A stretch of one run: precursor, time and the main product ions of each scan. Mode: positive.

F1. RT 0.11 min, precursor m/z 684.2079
667.2748   13, 651.1682   18, 445.1565   25, 429.1251   1000, 371.1265   11, 359.1111   17, 355.0881   190, 341.0138   142, 295.0815   18, 281.0290   26, 221.0412   29

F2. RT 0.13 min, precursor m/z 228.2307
219.1215   485, 217.9505   298, 211.2137   445, 210.2372   1000, 202.0222   339, 200.0563   429, 183.1838   472, 182.1432   605, 171.9460   335, 168.2057   454, 151.8313   599, 138.8246   352, 127.9190   679, 124.9071   318, 102.0680   629, 94.9344   303, 80.9529   335, 67.0755   325

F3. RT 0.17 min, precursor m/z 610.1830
489.0541   27, 418.9953   40, 415.0370   106, 400.9846   146, 355.0703   1000, 344.9769   37, 326.9662   24, 299.0617   146, 285.0098   201, 281.0513   206, 268.9784   11, 266.9992   112, 239.0951   101, 225.0430   21, 221.0845   331, 167.0559   19, 149.0450   141, 147.0657   44

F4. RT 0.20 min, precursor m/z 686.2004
431.0866   464, 429.0895   216, 361.0263   682, 360.0293   363, 359.0287   637, 357.0681   608, 356.0708   297, 355.0698   538, 343.0154   1000, 342.0186   486, 341.0178   942, 285.0090   224, 281.0511   213, 239.0954   232, 225.0434   396, 223.0806   276, 221.0844   669, 149.0449   482

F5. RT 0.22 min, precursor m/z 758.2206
503.1084   106, 429.0886   250, 415.0368   609, 359.0284   427, 355.0698   534, 344.9767   103, 341.0175   616, 326.9673   65, 299.0617   738, 295.1023   65, 285.0088   79, 281.0512   1000, 239.0950   143, 225.0428   203, 221.0842   426, 207.0318   71, 149.0449   434, 147.0657   125

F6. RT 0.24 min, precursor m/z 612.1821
417.0344   111, 402.9822   232, 357.0679   1000, 356.0699   400, 355.0701   656, 301.0592   104, 299.0610   131, 287.0065   203, 286.0094   89, 285.0095   236, 283.0487   177, 282.0514   92, 281.0513   193, 266.9989   133, 239.0953   121, 223.0810   160, 221.0844   374, 149.0450   229

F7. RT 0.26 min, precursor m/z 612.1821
595.1539   63, 594.2106   29, 579.1474   91, 417.0259   17, 373.0486   47, 372.0656   48, 371.0577   29, 357.0613   1000, 356.0966   310, 355.0717   529, 283.0192   40, 282.0164   20, 281.0215   37, 269.0054   17, 266.9463   23, 223.0473   38, 222.0277   30, 220.9904   61

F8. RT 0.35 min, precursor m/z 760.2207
743.4026   183, 505.1746   1000, 504.1511   740, 503.2114   623, 431.1259   422, 430.0862   299, 429.0978   626, 417.0706   123, 415.0869   161, 357.0895   300, 356.0927   134, 355.0659   185, 343.1296   252, 300.8966   133, 299.0564   222, 283.0321   454, 282.0472   459, 281.0490   772

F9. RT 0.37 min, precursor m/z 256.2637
240.0188   116, 239.1898   1000, 228.0405   194, 215.1176   110, 211.1384   441, 210.1036   231, 203.1615   123, 197.2404   138, 164.0544   215, 157.0590   213, 154.1133   128, 150.1287   102, 121.1259   109, 116.1530   314, 102.0691   351, 100.0674   198, 99.0354   162, 88.0862   176

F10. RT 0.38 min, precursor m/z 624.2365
369.1223   98, 355.0686   78, 313.1111   40, 312.9983   28, 307.9333   24, 299.0614   217, 295.1036   354, 281.0513   309, 242.9826   32, 239.0948   303, 225.0430   635, 221.0845   1000, 209.0127   47, 207.0326   228, 149.0449   293, 147.0661   90, 127.1254   26, 96.8688   26

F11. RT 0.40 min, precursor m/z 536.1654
488.1847   30, 441.9780   27, 415.0370   503, 359.0280   63, 344.9775   141, 341.0181   189, 326.9653   117, 318.8270   31, 299.0617   721, 281.0514   1000, 271.1192   27, 223.0637   80, 221.0854   141, 167.0556   48, 149.0448   432, 147.0657   129, 128.8638   29, 113.1555   25

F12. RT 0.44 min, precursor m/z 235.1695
217.2071   637, 193.8807   73, 192.9586   172, 191.8937   102, 191.1451   115, 189.2185   124, 181.9434   78, 180.1908   193, 179.1837   1000, 177.0045   145, 175.0528   145, 160.9914   49, 150.0889   89, 138.8887   141, 136.9500   164, 128.8939   134, 120.9322   101, 95.0986   185

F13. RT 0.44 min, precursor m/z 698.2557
544.3223   58, 369.1227   124, 344.0730   47, 341.0016   47, 325.2956   47, 299.0605   219, 295.1034   343, 281.0515   527, 247.7420   57, 239.0951   394, 225.0434   674, 221.0843   1000, 214.7764   51, 207.0327   225, 152.0134   51, 149.0449   493, 147.0651   98

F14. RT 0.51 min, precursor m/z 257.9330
240.9666   1000, 240.0224   613, 234.8561   157, 232.9349   131, 217.8594   211, 216.8531   221, 216.2405   291, 181.1233   249, 157.1107   149, 147.9889   78, 146.0284   163, 141.0895   158, 127.1321   246, 120.9285   231, 101.8688   365, 97.0302   140

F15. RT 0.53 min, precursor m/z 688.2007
671.1952   75, 655.2211   126, 624.9089   64, 449.2223   72, 433.0912   708, 432.0770   650, 431.1998   1000, 430.0620   368, 429.1734   157, 359.1332   108, 358.0471   155, 357.2113   217, 356.0534   85, 355.0202   154, 345.0471   128, 344.0960   152, 343.0707   147, 223.0469   68

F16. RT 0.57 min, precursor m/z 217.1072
201.0406   70, 200.0202   135, 199.1044   776, 175.0097   48, 172.9976   1000, 157.8448   34, 157.0522   134, 155.9789   19, 155.0676   854, 128.9238   264, 110.9593   107, 83.1032   56

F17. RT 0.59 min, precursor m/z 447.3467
431.1745   381, 430.2567   358, 429.1526   105, 403.0228   69, 386.0462   45, 385.2493   52, 362.6949   121, 342.2482   97, 336.7559   82, 327.3488   60, 307.1552   427, 289.1260   1000, 287.9092   58, 286.7872   74, 149.0187   97, 140.9978   486, 99.0359   168, 85.0470   207

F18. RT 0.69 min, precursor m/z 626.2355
609.8552   80, 609.1066   1000, 607.8821   75, 606.8696   45, 593.3383   89, 519.1549   110, 445.2285   154, 444.2119   59, 443.2026   84, 370.9186   525, 369.2031   160, 297.0012   206, 296.0318   112, 295.0346   285, 241.0782   67, 223.0060   162, 222.1301   85, 220.9982   311

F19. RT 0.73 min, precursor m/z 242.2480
225.9772   65, 225.1105   1000, 224.1545   504, 211.1986   58, 206.2124   135, 199.9753   112, 197.8876   186, 184.8423   45, 178.1180   41, 166.0998   73, 164.1396   101, 162.8618   100, 156.9462   151, 135.0564   74, 129.9694   81, 115.0334   81, 102.0295   52, 95.1103   181

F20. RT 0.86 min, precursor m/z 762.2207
753.1199   71, 577.6985   1000, 507.3801   316, 506.2753   244, 505.1339   327, 433.1821   160, 432.2510   191, 431.2208   151, 430.0516   237, 429.2044   165, 358.3524   74, 344.1841   120, 285.0835   95, 284.0368   116, 283.1151   349, 282.1264   194, 281.0509   239, 220.9221   72

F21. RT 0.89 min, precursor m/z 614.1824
597.2094   168, 595.9646   110, 581.3293   65, 552.0223   54, 535.0003   57, 510.8666   61, 375.0763   79, 359.1584   847, 358.0747   367, 357.0879   1000, 356.1022   215, 354.9870   200, 345.3446   60, 283.1155   51, 281.0946   99, 266.9227   56, 223.0939   65, 221.1479   106

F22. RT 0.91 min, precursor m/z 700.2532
683.2326   1000, 682.1862   175, 542.1063   97, 445.2493   196, 443.0213   114, 371.1165   653, 370.1236   500, 369.1520   544, 297.0939   177, 296.1076   314, 295.0666   403, 293.9365   91, 281.2070   98, 239.0764   203, 222.9732   250, 221.9952   290, 221.0616   403, 207.0247   225

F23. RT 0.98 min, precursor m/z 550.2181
533.8374   41, 533.1401   1000, 532.0084   155, 531.3133   52, 519.5314   51, 517.2324   53, 506.8483   71, 506.2422   38, 465.3177   39, 452.1895   51, 443.1942   141, 442.4467   114, 386.2915   57, 369.1097   475, 296.9585   33, 295.1451   211, 238.9519   92, 221.0117   312

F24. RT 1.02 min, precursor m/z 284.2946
268.3020   96, 267.0733   1000, 266.1785   550, 248.1969   82, 243.9997   49, 243.0620   138, 240.1976   130, 229.2418   53, 225.0039   234, 223.0972   125, 214.1845   95, 212.0945   51, 199.2315   46, 197.0693   61, 185.0758   89, 153.9610   91, 125.9886   139, 111.1028   96

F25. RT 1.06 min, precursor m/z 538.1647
521.1536   1000, 520.2078   112, 511.5167   23, 510.2666   26, 505.8453   23, 505.2326   307, 503.8622   25, 478.7277   18, 477.7991   27, 453.0090   20, 423.1574   18, 301.1437   82, 300.1275   26, 299.1098   22, 283.7061   16, 283.0037   43, 282.0664   28, 281.0140   58

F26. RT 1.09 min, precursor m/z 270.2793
253.1732   1000, 252.2220   511, 235.1114   89, 225.9267   253, 213.1924   112, 209.9309   110, 206.9696   144, 200.1309   109, 199.0011   399, 182.1202   63, 181.0359   82, 164.9503   82, 155.1708   261, 139.0498   167, 136.0675   59, 129.0351   146, 85.1164   80, 60.0312   82

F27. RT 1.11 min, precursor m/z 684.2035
475.0033   65, 429.0885   407, 415.0387   37, 400.9854   156, 359.0287   694, 355.0703   676, 341.0178   1000, 299.0618   108, 285.0098   179, 281.0513   183, 266.9994   93, 239.0951   156, 225.0431   253, 223.0638   75, 221.0845   448, 207.0326   84, 149.0450   249, 147.0658   87

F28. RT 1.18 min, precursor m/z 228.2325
211.1745   1000, 210.1390   549, 200.1381   266, 192.1136   102, 169.0822   156, 165.0059   66, 141.0388   113, 136.1201   80, 128.8810   302, 128.0804   171, 115.0879   46, 110.0237   159, 88.0482   66, 81.0830   99, 57.0076   67

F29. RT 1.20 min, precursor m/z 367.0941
350.0973   153, 349.1899   456, 344.9380   70, 340.0994   252, 335.1914   46, 331.1864   70, 322.8931   116, 321.1756   34, 311.0654   79, 309.0023   1000, 269.3364   86, 267.2046   115, 227.0105   80, 201.0927   50, 165.0548   46, 145.0760   125, 136.9806   56, 111.0578   66

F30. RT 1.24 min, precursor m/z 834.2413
824.7992   59, 815.9997   48, 788.8471   53, 774.8394   55, 747.6196   1000, 745.8207   50, 736.8044   45, 649.6319   85, 578.9900   75, 503.0878   54, 493.2937   65, 357.1320   318, 356.0672   239, 355.0942   291, 284.9012   57, 283.1462   56, 281.0518   135, 266.9930   60

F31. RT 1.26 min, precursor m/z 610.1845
489.0555   21, 418.9953   45, 415.0378   103, 400.9852   148, 355.0705   1000, 344.9767   37, 326.9667   26, 299.0621   131, 285.0100   219, 281.0514   191, 268.9790   13, 266.9993   122, 239.0955   92, 225.0434   20, 221.0846   321, 167.0559   15, 149.0450   135, 147.0657   43

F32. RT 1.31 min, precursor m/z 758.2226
475.0123   72, 429.0916   160, 415.0370   555, 359.0291   565, 355.0707   543, 344.9778   127, 341.0180   746, 326.9661   120, 299.0620   807, 285.0098   123, 281.0515   1000, 239.0947   167, 225.0434   301, 221.0848   497, 207.0335   81, 167.0555   80, 149.0451   558, 147.0659   210

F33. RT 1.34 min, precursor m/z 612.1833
417.0356   124, 402.9839   183, 357.0680   1000, 356.0706   346, 355.0699   663, 301.0590   109, 299.0621   94, 287.0070   146, 286.0103   82, 285.0101   184, 283.0478   167, 281.0509   149, 266.9986   80, 239.0953   117, 223.0805   156, 222.0849   97, 221.0843   357, 149.0448   205

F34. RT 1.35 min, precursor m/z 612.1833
595.1740   48, 594.0843   26, 579.1910   71, 491.0873   13, 417.1033   14, 373.1156   46, 371.1269   30, 358.0935   20, 357.0694   1000, 356.0633   344, 355.0746   577, 283.0787   28, 281.9907   17, 281.0719   55, 269.0074   16, 267.0374   19, 223.1304   16, 221.0360   37

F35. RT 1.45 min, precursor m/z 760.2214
743.5430   78, 505.1239   1000, 504.0584   438, 503.1165   467, 431.1205   257, 430.1701   258, 429.1279   301, 415.0613   47, 357.0663   109, 356.0807   58, 355.1094   52, 342.9732   147, 340.9628   105, 301.0150   91, 298.9560   180, 283.0054   398, 282.0300   298, 281.0273   626

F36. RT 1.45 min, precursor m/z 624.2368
589.4850   27, 402.3503   27, 369.1194   96, 355.0706   120, 333.9410   27, 313.1129   34, 299.0624   213, 295.1033   317, 281.0521   330, 239.1954   28, 239.0953   317, 225.0431   663, 221.0846   1000, 209.0131   44, 207.0328   224, 167.0548   39, 149.0449   371, 147.0656   122

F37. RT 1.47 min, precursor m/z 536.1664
415.0370   491, 359.0271   73, 355.0644   33, 344.9760   152, 341.0182   143, 326.9682   112, 299.0622   594, 282.9295   28, 281.0513   1000, 279.9778   24, 239.0949   43, 223.0657   63, 221.0841   104, 167.0550   63, 149.0449   435, 147.0660   148, 110.9949   26

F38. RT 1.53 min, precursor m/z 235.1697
217.1258   1000, 207.1295   621, 194.1476   67, 189.1882   94, 179.0295   539, 177.0315   151, 174.9988   269, 173.0984   95, 165.0988   130, 161.0666   155, 159.1636   108, 157.1288   332, 155.0834   124, 147.1330   113, 128.9531   240, 121.1165   460, 115.0135   69, 97.9671   99

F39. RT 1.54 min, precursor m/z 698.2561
682.8292   57, 643.1598   55, 560.6586   51, 513.4770   52, 369.1220   113, 355.0717   59, 352.0237   57, 315.1991   56, 299.0614   249, 295.1034   259, 281.0516   325, 239.0952   319, 225.0428   575, 221.0845   1000, 207.0321   158, 149.0448   423, 147.0660   153, 132.8626   52

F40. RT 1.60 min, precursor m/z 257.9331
241.1617   1000, 239.1678   248, 223.2776   409, 217.0396   146, 215.1931   40, 213.1133   43, 209.0453   135, 205.0882   111, 199.0201   233, 184.0842   102, 149.1648   135, 80.9959   47

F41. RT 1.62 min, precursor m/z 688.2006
670.5302   155, 607.7722   72, 433.1475   877, 432.1441   407, 431.1950   1000, 430.1678   245, 429.2318   140, 359.1176   53, 358.0010   124, 357.1690   232, 356.2246   125, 344.1599   47, 343.0961   131, 342.1474   82, 341.1621   45, 295.1128   47, 281.0050   49, 223.1585   71

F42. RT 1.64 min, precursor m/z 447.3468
432.1293   182, 431.1128   663, 430.3408   88, 429.0317   228, 424.9718   80, 403.0132   54, 402.3782   50, 388.0113   66, 387.0414   74, 343.0331   78, 340.0902   57, 313.2269   49, 308.2557   51, 307.2097   197, 289.0952   776, 149.0205   120, 141.0671   1000, 99.0783   158

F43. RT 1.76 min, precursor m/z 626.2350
609.8206   54, 609.2116   1000, 608.3616   224, 564.0166   57, 519.1430   135, 445.2960   213, 371.1304   499, 370.2098   265, 369.1137   406, 297.1638   257, 296.1359   219, 295.1214   460, 241.0194   96, 239.0537   98, 224.9939   94, 222.9796   280, 222.0847   251, 221.0751   390

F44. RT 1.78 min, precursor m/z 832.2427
815.1877   79, 814.3448   182, 788.2485   46, 772.2142   47, 750.5505   72, 746.7368   59, 745.4858   171, 633.5537   50, 577.1479   70, 503.1933   311, 493.2802   43, 429.1912   260, 370.3103   102, 355.0943   1000, 285.0610   81, 281.0329   293, 240.9963   91, 206.9928   55

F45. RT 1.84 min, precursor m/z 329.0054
311.3098   194, 293.2239   30, 285.0379   32, 283.2677   41, 271.0118   22, 269.0115   43, 253.0280   1000, 251.0662   856, 237.0968   43, 209.1357   219, 203.0333   52, 187.1554   28, 181.9271   20, 176.9540   23, 174.9915   139, 139.0355   25, 137.0202   58, 128.9533   24

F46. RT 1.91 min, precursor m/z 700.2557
683.2430   1000, 682.0652   229, 663.6385   191, 615.0335   119, 519.4567   125, 445.1866   243, 371.1370   977, 370.2315   277, 369.1510   815, 297.1062   457, 296.1076   200, 295.0363   812, 237.1769   144, 223.0413   353, 222.0691   181, 221.1446   945, 207.0381   137, 146.9791   128

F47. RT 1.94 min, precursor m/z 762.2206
753.2094   210, 745.4918   199, 744.4525   128, 661.3721   157, 577.5272   1000, 507.2194   501, 506.1871   565, 505.2443   416, 504.2773   199, 433.2278   221, 432.1730   259, 431.1451   490, 430.1588   320, 343.0074   145, 284.9690   167, 283.1487   428, 282.0439   252, 281.1092   368

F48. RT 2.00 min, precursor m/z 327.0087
318.3674   26, 309.8250   10, 309.1605   183, 295.1749   35, 290.7865   14, 287.1298   26, 283.2263   11, 266.8251   35, 255.8672   11, 250.9768   1000, 244.9934   38, 243.0864   42, 234.7744   12, 185.0497   11, 175.0278   148, 140.0970   11, 133.0926   11

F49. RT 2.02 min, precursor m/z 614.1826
597.0760   44, 596.1522   66, 581.2232   177, 570.4662   68, 557.4224   44, 528.9044   53, 499.4479   52, 417.1844   73, 375.1753   58, 373.1827   40, 359.0982   510, 358.1762   375, 357.1003   1000, 356.1111   195, 355.1376   183, 285.1468   48, 283.2150   53, 255.0748   64

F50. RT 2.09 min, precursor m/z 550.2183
533.1456   1000, 531.8193   101, 523.1837   26, 519.1222   47, 509.0298   32, 507.9466   35, 506.8402   41, 505.0128   30, 468.2842   28, 465.3297   53, 443.1646   293, 434.4225   29, 418.4685   34, 414.4555   51, 369.1398   444, 295.1936   154, 239.0649   124, 221.1436   272

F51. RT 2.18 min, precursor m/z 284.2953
284.2914   1000, 268.0226   33, 267.2854   288, 257.0262   42, 253.2979   32, 242.9628   55, 239.9088   43, 226.0465   36, 223.9268   62, 223.1818   41, 213.0199   40, 200.1321   52, 191.1900   28, 186.1796   74, 184.8867   70, 174.0980   29, 156.2015   35, 123.0190   38

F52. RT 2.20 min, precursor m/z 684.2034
475.0034   53, 429.0887   395, 418.9958   44, 400.9854   161, 359.0290   735, 355.0705   629, 341.0181   1000, 299.0626   115, 285.0101   173, 281.0517   176, 266.9991   81, 239.0952   116, 225.0433   258, 223.0637   65, 221.0847   418, 207.0328   72, 149.0451   265, 147.0658   86

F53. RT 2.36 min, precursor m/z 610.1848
489.0555   22, 418.9959   43, 415.0370   110, 400.9850   143, 373.0829   11, 355.0703   1000, 344.9760   34, 326.9665   29, 299.0620   143, 285.0098   210, 281.0514   207, 266.9994   102, 239.0954   92, 225.0438   23, 221.0846   315, 167.0557   17, 149.0450   140, 147.0656   41

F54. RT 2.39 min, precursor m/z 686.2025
431.0865   550, 429.0887   231, 361.0260   714, 360.0290   356, 359.0286   670, 357.0674   691, 356.0699   313, 355.0701   647, 343.0155   1000, 342.0177   493, 341.0175   956, 285.0100   217, 281.0515   201, 225.0432   387, 223.0802   224, 221.0845   653, 149.0451   556, 147.0657   199

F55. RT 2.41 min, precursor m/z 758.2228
475.0013   77, 429.0895   168, 415.0369   532, 359.0286   487, 355.0704   395, 344.9765   133, 341.0176   609, 326.9665   83, 299.0620   642, 285.0107   98, 281.0513   1000, 239.0947   140, 225.0431   227, 221.0844   402, 207.0323   70, 167.0556   94, 149.0450   513, 147.0657   196

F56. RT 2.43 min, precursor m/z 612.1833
417.0361   127, 402.9837   220, 357.0680   1000, 356.0711   389, 355.0704   594, 301.0574   93, 299.0617   95, 287.0070   133, 286.0119   80, 285.0098   207, 283.0488   137, 281.0517   151, 266.9995   111, 239.0952   127, 223.0801   142, 222.0848   119, 221.0845   333, 149.0451   239

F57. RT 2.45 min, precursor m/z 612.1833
595.0416   90, 579.2565   117, 417.1619   14, 373.2663   61, 372.2033   22, 371.2484   16, 358.0561   22, 357.0846   1000, 356.1461   387, 355.1094   610, 283.0139   23, 282.0726   15, 281.0813   47, 269.1253   17, 239.1724   17, 223.0581   32, 222.0541   14, 221.0875   33

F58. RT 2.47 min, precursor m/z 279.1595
270.9689   15, 261.9161   25, 261.1742   197, 245.2703   17, 236.9870   34, 222.9637   14, 219.0887   13, 205.8745   15, 205.0749   1000, 191.1958   34, 169.1764   12, 167.1311   45, 159.0682   25, 151.1745   19, 149.0776   352, 125.0993   11, 123.0260   36, 57.0796   14

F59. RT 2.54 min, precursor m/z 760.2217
742.8217   65, 505.1548   1000, 504.1355   289, 503.2010   297, 431.2146   256, 430.2717   221, 429.1938   158, 415.0851   46, 356.2543   58, 355.1412   128, 343.0886   76, 341.1041   93, 301.0596   46, 299.0429   96, 283.0930   319, 282.0289   255, 281.0533   467, 267.0891   47

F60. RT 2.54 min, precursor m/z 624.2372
613.9942   27, 386.7350   29, 380.3184   30, 369.1212   83, 355.0705   74, 313.1146   46, 299.0618   199, 295.1030   325, 281.0510   271, 274.1135   28, 239.0951   284, 225.0430   592, 221.0844   1000, 209.7540   27, 207.0322   238, 167.0551   52, 149.0448   406, 147.0658   136

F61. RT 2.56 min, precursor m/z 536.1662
510.0372   36, 503.1055   41, 496.7498   36, 415.0374   492, 369.2872   35, 359.0293   105, 344.9755   127, 341.0165   126, 326.9635   96, 299.0619   687, 281.0512   1000, 225.0397   39, 223.0641   99, 221.0840   83, 167.0567   42, 149.0449   454, 147.0655   146, 115.1228   27

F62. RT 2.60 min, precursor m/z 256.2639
239.8072   103, 239.0612   936, 238.2254   1000, 230.9624   117, 228.1825   152, 220.1265   88, 214.9951   475, 211.1912   113, 210.2678   293, 203.1714   81, 197.0955   451, 195.0750   241, 192.1370   204, 144.8783   92, 144.1284   193, 102.0646   112, 89.0208   108, 81.0926   310

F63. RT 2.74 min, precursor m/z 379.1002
370.6609   398, 361.2705   1000, 347.1990   65, 343.1283   77, 336.9990   61, 335.2534   105, 333.3421   62, 323.2126   90, 319.1895   99, 299.0883   61, 297.1417   96, 295.1510   68, 259.1366   99, 255.2659   62, 240.7964   80, 184.1808   113, 183.0302   60, 176.8754   69

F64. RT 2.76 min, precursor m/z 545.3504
536.9660   479, 536.3472   138, 534.1889   95, 530.9780   96, 528.6234   202, 528.0056   330, 527.3483   1000, 518.8789   113, 501.3057   112, 500.4002   217, 499.2209   132, 486.2196   95, 470.4610   113, 464.4874   98, 425.3227   116, 411.0948   125, 380.7361   83, 257.2778   94

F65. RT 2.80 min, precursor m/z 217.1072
200.0853   156, 199.0267   1000, 189.9968   46, 189.1160   205, 175.0968   100, 173.0748   851, 172.0742   76, 171.0632   396, 161.0968   86, 157.0670   360, 156.0443   193, 154.9822   900, 147.0123   28, 143.0164   148, 128.0161   60, 118.9438   50, 111.1469   86, 106.9135   34

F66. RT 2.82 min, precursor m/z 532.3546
532.3557   59, 487.2977   312, 431.2351   875, 375.1726   1000, 319.1097   42

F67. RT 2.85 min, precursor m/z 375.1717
375.1727   223, 319.1097   900, 263.0471   1000

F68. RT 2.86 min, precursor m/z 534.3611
534.3645   87, 489.7205   19, 489.3038   495, 488.3034   75, 465.2562   26, 451.7662   19, 433.2412   1000, 432.2387   423, 431.2374   41, 427.4028   20, 377.1786   913, 376.1756   754, 375.1723   179, 336.9911   18, 320.1078   20, 319.1063   21, 139.8564   21

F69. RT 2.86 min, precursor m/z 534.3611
489.3733   1000, 488.4267   444, 487.5236   54, 433.3138   180, 432.3217   121, 431.2888   28

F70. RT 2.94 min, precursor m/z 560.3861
552.4158   219, 551.6628   301, 549.0201   183, 543.2474   1000, 542.3018   429, 525.2614   303, 516.3690   129, 515.3421   851, 500.5397   110, 497.3501   561, 487.3516   405, 479.0796   228, 461.3455   103, 455.2601   100, 453.3148   109, 443.3325   153, 437.2913   91, 225.0981   78

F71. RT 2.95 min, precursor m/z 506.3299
489.3042   286, 465.1911   23, 433.2408   830, 432.2375   244, 425.0581   18, 387.1725   28, 382.9826   21, 377.1783   1000, 376.1757   599, 375.1712   114, 321.1147   27, 320.1166   33, 249.2903   20, 247.0249   19, 242.9013   17, 166.0191   20, 113.0604   22, 99.0438   22

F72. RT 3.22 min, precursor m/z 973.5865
487.2447   1000, 431.2139   485, 375.1255   527, 319.0719   120, 262.9537   54

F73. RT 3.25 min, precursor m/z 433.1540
416.3280   187, 415.2588   74, 378.0468   65, 377.1225   1000, 376.2048   131, 375.3024   22, 335.2383   45, 322.9657   17, 320.9803   245, 280.1367   19, 279.0471   192, 271.2844   16, 244.9923   93, 226.9907   18, 223.0109   45, 215.0664   67, 193.0282   18, 159.0156   15

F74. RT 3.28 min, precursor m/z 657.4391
648.8743   66, 640.5067   41, 612.9785   31, 602.5875   29, 601.3447   668, 600.4139   175, 599.6480   55, 597.5205   38, 575.3730   60, 569.3961   31, 545.3009   50, 527.1867   35, 515.3953   41, 510.1717   35, 477.3148   51, 395.2958   32, 369.3130   46, 171.0468   1000

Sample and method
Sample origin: Homo sapiens
MS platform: LTQ Orbitrap Velos
Method: lipidomics, positive mode
Material: Calu-3 2B4 cells
Time: 18 hours
Treatment: MERS-CoV delta16 mutant infection
Dataset: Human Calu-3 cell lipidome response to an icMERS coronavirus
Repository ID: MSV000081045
